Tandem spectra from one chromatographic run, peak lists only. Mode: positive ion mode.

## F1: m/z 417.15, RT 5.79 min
1. peak 231.061 100
2. peak 232.064 12
3. peak 417.152 11

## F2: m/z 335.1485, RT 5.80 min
1. peak 107.086 11
2. peak 157.101 12
3. peak 159.117 11
4. peak 171.118 12
5. peak 173.096 11
6. peak 183.117 12
7. peak 187.111 11
8. peak 199.112 10
9. peak 201.128 10
10. peak 211.112 13
11. peak 215.106 10
12. peak 229.122 13
13. peak 243.139 17
14. peak 271.133 20
15. peak 271.169 10
16. peak 273.148 14
17. peak 275.128 13
18. peak 289.144 19
19. peak 317.138 27
20. peak 317.175 13
21. peak 318.137 14
22. peak 335.147 100

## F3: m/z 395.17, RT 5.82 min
1. peak 173.096 29
2. peak 203.107 31
3. peak 215.107 35
4. peak 229.122 28
5. peak 271.133 37
6. peak 287.163 29
7. peak 301.142 28
8. peak 313.144 31
9. peak 315.122 33
10. peak 315.158 51
11. peak 331.153 42
12. peak 332.156 28
13. peak 333.169 44
14. peak 343.154 46
15. peak 359.149 28
16. peak 361.130 37
17. peak 361.166 68
18. peak 377.160 40
19. peak 378.156 28
20. peak 379.132 33
21. peak 379.180 57
22. peak 395.169 100

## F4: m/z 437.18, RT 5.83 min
1. peak 95.049 21
2. peak 107.086 23
3. peak 175.112 17
4. peak 199.111 18
5. peak 227.107 22
6. peak 253.122 19
7. peak 281.153 17
8. peak 285.148 17
9. peak 313.144 19
10. peak 329.175 17
11. peak 355.154 18
12. peak 357.169 29
13. peak 373.165 18
14. peak 375.181 23
15. peak 385.165 28
16. peak 401.158 18
17. peak 403.137 23
18. peak 403.180 33
19. peak 419.173 19
20. peak 420.172 20
21. peak 421.188 19
22. peak 437.179 100

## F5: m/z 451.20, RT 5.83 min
1. peak 83.049 31
2. peak 95.049 37
3. peak 107.086 35
4. peak 119.085 31
5. peak 149.096 32
6. peak 161.096 30
7. peak 173.096 32
8. peak 225.127 29
9. peak 239.143 28
10. peak 313.143 31
11. peak 327.158 34
12. peak 371.187 37
13. peak 388.184 34
14. peak 389.158 39
15. peak 399.143 39
16. peak 416.179 36
17. peak 417.153 35
18. peak 433.187 36
19. peak 434.188 40
20. peak 435.165 40
21. peak 447.346 36
22. peak 451.206 100

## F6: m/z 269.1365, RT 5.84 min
1. peak 95.086 4
2. peak 97.065 5
3. peak 107.086 5
4. peak 109.065 3
5. peak 119.086 4
6. peak 121.101 4
7. peak 123.080 4
8. peak 133.101 5
9. peak 145.101 4
10. peak 147.117 4
11. peak 149.096 5
12. peak 163.075 4
13. peak 163.112 5
14. peak 177.091 4
15. peak 191.107 5
16. peak 193.086 4
17. peak 205.123 5
18. peak 207.138 4
19. peak 223.133 4
20. peak 251.129 4
21. peak 253.143 4
22. peak 269.136 100

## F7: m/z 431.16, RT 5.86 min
1. peak 81.070 63
2. peak 93.070 60
3. peak 95.049 77
4. peak 99.044 58
5. peak 107.086 69
6. peak 109.065 64
7. peak 113.060 63
8. peak 119.086 65
9. peak 123.081 63
10. peak 133.101 63
11. peak 135.081 64
12. peak 155.070 67
13. peak 157.101 58
14. peak 159.081 59
15. peak 161.097 46
16. peak 171.117 61
17. peak 203.107 82
18. peak 351.144 62
19. peak 379.177 62
20. peak 383.134 58
21. peak 391.136 100
22. peak 413.160 85

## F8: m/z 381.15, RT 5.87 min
1. peak 145.101 28
2. peak 171.117 30
3. peak 173.096 30
4. peak 187.112 28
5. peak 229.122 36
6. peak 241.122 28
7. peak 257.117 29
8. peak 273.149 39
9. peak 289.143 29
10. peak 299.164 32
11. peak 301.143 62
12. peak 317.141 41
13. peak 317.170 39
14. peak 319.154 48
15. peak 329.138 44
16. peak 345.170 36
17. peak 347.149 80
18. peak 347.187 30
19. peak 363.142 36
20. peak 364.182 29
21. peak 365.160 75
22. peak 381.152 100

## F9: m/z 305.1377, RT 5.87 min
1. peak 93.070 13
2. peak 105.070 13
3. peak 119.085 16
4. peak 121.101 14
5. peak 131.085 13
6. peak 157.101 15
7. peak 171.117 15
8. peak 185.133 14
9. peak 199.112 15
10. peak 203.107 13
11. peak 213.127 15
12. peak 217.122 12
13. peak 227.107 13
14. peak 241.123 15
15. peak 259.133 16
16. peak 261.123 14
17. peak 273.124 27
18. peak 287.128 14
19. peak 287.164 21
20. peak 288.124 15
21. peak 288.161 17
22. peak 305.137 100

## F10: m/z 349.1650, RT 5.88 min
1. peak 95.049 11
2. peak 144.065 26
3. peak 147.080 12
4. peak 157.101 17
5. peak 159.117 12
6. peak 171.117 15
7. peak 173.096 13
8. peak 203.107 13
9. peak 225.127 15
10. peak 229.123 13
11. peak 243.137 14
12. peak 257.118 11
13. peak 257.155 15
14. peak 285.148 23
15. peak 303.121 11
16. peak 303.158 21
17. peak 313.143 15
18. peak 331.154 26
19. peak 332.153 19
20. peak 333.133 14
21. peak 333.171 14
22. peak 349.164 100

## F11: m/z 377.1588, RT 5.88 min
1. peak 107.086 10
2. peak 171.117 9
3. peak 173.096 9
4. peak 183.117 8
5. peak 203.107 8
6. peak 215.107 8
7. peak 229.123 8
8. peak 253.122 10
9. peak 255.138 8
10. peak 267.137 8
11. peak 269.154 12
12. peak 271.132 8
13. peak 285.148 10
14. peak 299.126 9
15. peak 313.143 13
16. peak 315.157 10
17. peak 331.154 14
18. peak 343.153 11
19. peak 359.147 17
20. peak 359.187 7
21. peak 361.166 9
22. peak 377.158 100

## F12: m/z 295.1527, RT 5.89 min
1. peak 87.044 6
2. peak 107.085 5
3. peak 119.085 5
4. peak 121.101 6
5. peak 123.080 5
6. peak 133.101 6
7. peak 137.096 10
8. peak 145.101 5
9. peak 161.096 6
10. peak 171.117 5
11. peak 203.107 7
12. peak 211.133 8
13. peak 217.122 7
14. peak 231.138 9
15. peak 233.117 6
16. peak 249.148 5
17. peak 259.132 7
18. peak 264.122 6
19. peak 277.143 11
20. peak 278.140 9
21. peak 279.122 6
22. peak 295.150 100

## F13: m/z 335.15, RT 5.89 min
1. peak 119.085 16
2. peak 145.102 18
3. peak 157.101 18
4. peak 159.117 21
5. peak 183.117 14
6. peak 185.133 14
7. peak 187.112 15
8. peak 201.128 18
9. peak 215.106 16
10. peak 229.122 25
11. peak 243.138 22
12. peak 271.133 26
13. peak 273.148 15
14. peak 289.143 24
15. peak 299.126 16
16. peak 299.163 16
17. peak 303.134 16
18. peak 317.138 28
19. peak 317.175 20
20. peak 318.136 17
21. peak 319.154 16
22. peak 335.147 100

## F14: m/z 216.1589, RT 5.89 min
1. peak 79.054 3
2. peak 81.069 5
3. peak 93.070 6
4. peak 95.085 4
5. peak 97.065 7
6. peak 100.076 5
7. peak 107.086 8
8. peak 111.117 4
9. peak 121.101 5
10. peak 135.117 28
11. peak 136.120 3
12. peak 145.101 4
13. peak 152.143 25
14. peak 153.128 16
15. peak 153.146 3
16. peak 157.101 3
17. peak 163.112 5
18. peak 170.154 9
19. peak 180.138 6
20. peak 181.122 4
21. peak 198.149 100
22. peak 199.152 18

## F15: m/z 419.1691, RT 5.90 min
1. peak 81.070 8
2. peak 87.044 8
3. peak 89.060 13
4. peak 95.049 12
5. peak 95.086 8
6. peak 107.086 8
7. peak 119.086 10
8. peak 123.081 8
9. peak 133.086 9
10. peak 135.081 8
11. peak 157.102 9
12. peak 173.096 8
13. peak 195.118 7
14. peak 253.122 8
15. peak 313.142 7
16. peak 339.160 7
17. peak 355.156 11
18. peak 373.167 11
19. peak 383.148 8
20. peak 385.162 9
21. peak 401.157 16
22. peak 419.170 100

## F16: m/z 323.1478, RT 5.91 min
1. peak 89.060 18
2. peak 119.086 21
3. peak 145.102 24
4. peak 157.101 23
5. peak 159.117 24
6. peak 163.133 36
7. peak 171.117 26
8. peak 173.095 19
9. peak 175.112 22
10. peak 203.107 28
11. peak 213.127 20
12. peak 217.121 27
13. peak 231.138 25
14. peak 259.134 31
15. peak 277.143 35
16. peak 287.127 22
17. peak 289.143 22
18. peak 305.138 42
19. peak 305.173 20
20. peak 306.136 20
21. peak 307.154 34
22. peak 323.147 100

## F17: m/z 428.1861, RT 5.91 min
1. peak 105.070 43
2. peak 107.085 59
3. peak 125.060 39
4. peak 133.101 41
5. peak 163.075 42
6. peak 175.112 39
7. peak 201.091 39
8. peak 231.102 45
9. peak 245.118 43
10. peak 287.128 46
11. peak 301.143 49
12. peak 329.138 46
13. peak 333.133 64
14. peak 347.149 83
15. peak 351.145 49
16. peak 365.160 81
17. peak 375.144 45
18. peak 375.180 44
19. peak 379.139 40
20. peak 393.150 100
21. peak 393.193 51
22. peak 411.167 64

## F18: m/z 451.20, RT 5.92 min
1. peak 93.070 25
2. peak 95.049 22
3. peak 107.086 18
4. peak 109.065 20
5. peak 119.086 21
6. peak 121.102 19
7. peak 123.080 23
8. peak 161.096 24
9. peak 189.091 22
10. peak 201.091 18
11. peak 295.133 20
12. peak 327.157 19
13. peak 355.153 22
14. peak 371.185 27
15. peak 399.181 25
16. peak 415.175 20
17. peak 417.148 31
18. peak 417.195 24
19. peak 419.133 21
20. peak 435.165 30
21. peak 447.346 21
22. peak 451.203 100

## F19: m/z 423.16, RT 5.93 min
1. peak 95.049 17
2. peak 107.085 15
3. peak 161.096 16
4. peak 163.076 16
5. peak 173.096 18
6. peak 189.091 17
7. peak 215.107 14
8. peak 229.122 15
9. peak 243.138 15
10. peak 267.138 15
11. peak 283.132 16
12. peak 297.148 18
13. peak 299.163 16
14. peak 325.143 16
15. peak 343.154 28
16. peak 361.165 28
17. peak 371.149 17
18. peak 387.142 16
19. peak 389.159 38
20. peak 405.148 18
21. peak 407.174 33
22. peak 423.158 100

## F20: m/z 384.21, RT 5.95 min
1. peak 133.101 34
2. peak 173.096 36
3. peak 195.063 40
4. peak 203.106 38
5. peak 213.073 37
6. peak 243.138 41
7. peak 257.117 34
8. peak 271.132 35
9. peak 275.128 36
10. peak 285.148 49
11. peak 289.107 40
12. peak 289.143 48
13. peak 303.158 75
14. peak 307.118 41
15. peak 321.136 54
16. peak 321.166 51
17. peak 331.154 82
18. peak 343.152 34
19. peak 349.128 50
20. peak 349.165 100
21. peak 367.139 40
22. peak 367.181 60

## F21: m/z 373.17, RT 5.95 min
1. peak 105.070 11
2. peak 119.086 11
3. peak 121.065 9
4. peak 123.081 9
5. peak 135.081 8
6. peak 145.101 11
7. peak 147.081 11
8. peak 161.096 11
9. peak 185.115 11
10. peak 203.107 9
11. peak 205.122 9
12. peak 219.102 8
13. peak 233.117 10
14. peak 261.112 12
15. peak 275.128 10
16. peak 279.123 16
17. peak 293.138 13
18. peak 321.134 13
19. peak 333.132 12
20. peak 339.145 19
21. peak 357.156 8
22. peak 373.166 100

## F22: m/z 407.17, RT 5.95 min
1. peak 83.049 12
2. peak 105.070 11
3. peak 107.086 11
4. peak 121.065 12
5. peak 133.101 16
6. peak 159.117 12
7. peak 171.117 13
8. peak 199.112 12
9. peak 255.137 12
10. peak 325.143 12
11. peak 327.158 16
12. peak 329.138 16
13. peak 343.154 21
14. peak 345.170 17
15. peak 355.155 12
16. peak 361.163 12
17. peak 373.167 21
18. peak 389.158 20
19. peak 390.152 16
20. peak 391.137 12
21. peak 391.181 16
22. peak 407.168 100

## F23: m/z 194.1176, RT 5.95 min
1. peak 79.054 2
2. peak 81.070 3
3. peak 93.070 3
4. peak 107.049 4
5. peak 107.085 6
6. peak 119.085 2
7. peak 121.065 2
8. peak 121.101 4
9. peak 131.085 2
10. peak 135.044 57
11. peak 135.080 7
12. peak 135.117 4
13. peak 136.047 5
14. peak 137.060 3
15. peak 137.096 3
16. peak 149.096 7
17. peak 149.133 2
18. peak 159.117 2
19. peak 177.091 4
20. peak 177.127 3
21. peak 194.118 100

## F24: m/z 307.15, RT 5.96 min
1. peak 95.049 12
2. peak 107.085 11
3. peak 119.086 14
4. peak 143.086 11
5. peak 145.101 16
6. peak 157.101 12
7. peak 159.117 18
8. peak 161.096 11
9. peak 173.096 12
10. peak 173.132 15
11. peak 187.111 15
12. peak 201.091 11
13. peak 201.127 16
14. peak 234.113 11
15. peak 243.138 23
16. peak 257.130 15
17. peak 261.148 14
18. peak 271.132 11
19. peak 289.107 11
20. peak 289.144 24
21. peak 290.141 11
22. peak 307.152 100

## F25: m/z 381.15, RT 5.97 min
1. peak 133.102 26
2. peak 157.101 28
3. peak 171.116 26
4. peak 185.132 28
5. peak 187.112 26
6. peak 215.107 29
7. peak 229.123 30
8. peak 243.137 30
9. peak 257.117 25
10. peak 257.154 30
11. peak 271.133 26
12. peak 301.143 47
13. peak 317.138 31
14. peak 317.175 25
15. peak 319.154 54
16. peak 329.138 34
17. peak 347.149 69
18. peak 363.142 34
19. peak 363.182 32
20. peak 364.185 26
21. peak 365.160 57
22. peak 381.151 100

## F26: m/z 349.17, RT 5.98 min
1. peak 107.086 42
2. peak 144.066 70
3. peak 157.102 41
4. peak 159.117 40
5. peak 171.116 50
6. peak 177.091 39
7. peak 197.133 39
8. peak 201.091 45
9. peak 201.127 56
10. peak 215.107 47
11. peak 243.138 66
12. peak 257.155 51
13. peak 271.133 39
14. peak 285.148 100
15. peak 303.159 72
16. peak 304.157 43
17. peak 313.143 50
18. peak 315.158 50
19. peak 331.155 96
20. peak 332.152 60
21. peak 333.133 59
22. peak 333.170 69

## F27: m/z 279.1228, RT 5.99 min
1. peak 107.085 17
2. peak 119.085 20
3. peak 131.085 21
4. peak 133.101 18
5. peak 145.101 26
6. peak 149.023 17
7. peak 159.081 20
8. peak 159.117 20
9. peak 161.096 18
10. peak 173.096 21
11. peak 176.107 16
12. peak 177.091 16
13. peak 191.107 16
14. peak 215.107 23
15. peak 215.142 18
16. peak 219.101 21
17. peak 219.138 15
18. peak 233.116 25
19. peak 243.138 18
20. peak 261.148 26
21. peak 262.146 16
22. peak 279.120 100

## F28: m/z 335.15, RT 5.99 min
1. peak 107.086 14
2. peak 119.085 13
3. peak 145.102 15
4. peak 157.102 16
5. peak 159.117 12
6. peak 171.117 12
7. peak 173.097 11
8. peak 225.128 12
9. peak 229.122 14
10. peak 243.138 17
11. peak 271.107 18
12. peak 271.131 20
13. peak 273.148 11
14. peak 289.143 17
15. peak 299.164 11
16. peak 303.134 23
17. peak 317.138 21
18. peak 317.175 17
19. peak 318.137 14
20. peak 318.173 13
21. peak 319.155 15
22. peak 335.148 100

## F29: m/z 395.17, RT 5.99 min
1. peak 107.086 29
2. peak 215.107 29
3. peak 229.123 34
4. peak 243.138 33
5. peak 255.138 33
6. peak 257.154 30
7. peak 271.133 34
8. peak 285.148 38
9. peak 287.164 28
10. peak 297.148 29
11. peak 299.127 28
12. peak 315.158 57
13. peak 331.153 32
14. peak 333.133 35
15. peak 333.170 46
16. peak 343.154 45
17. peak 359.148 46
18. peak 361.165 71
19. peak 377.159 31
20. peak 379.132 34
21. peak 379.179 61
22. peak 395.169 100

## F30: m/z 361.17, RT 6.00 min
1. peak 83.049 51
2. peak 107.086 55
3. peak 119.086 45
4. peak 121.101 45
5. peak 133.101 55
6. peak 145.101 46
7. peak 147.080 53
8. peak 171.117 55
9. peak 173.096 71
10. peak 185.096 53
11. peak 185.133 45
12. peak 255.138 52
13. peak 257.153 45
14. peak 269.153 59
15. peak 283.132 42
16. peak 297.148 81
17. peak 315.160 94
18. peak 321.131 48
19. peak 343.116 46
20. peak 343.154 100
21. peak 343.193 48
22. peak 344.150 82

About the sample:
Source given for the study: environmental samples
Acquired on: Q Exactive
Study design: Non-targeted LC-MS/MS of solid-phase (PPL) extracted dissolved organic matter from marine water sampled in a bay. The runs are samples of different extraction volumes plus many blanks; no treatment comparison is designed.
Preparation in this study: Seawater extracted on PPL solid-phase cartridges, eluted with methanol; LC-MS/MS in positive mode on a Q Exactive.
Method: positive mode
Extract: PPL solid-phase extraction
Material: seawater dissolved organic matter
Study: Marine DOM Hawaii K-Bay Survey
Tags: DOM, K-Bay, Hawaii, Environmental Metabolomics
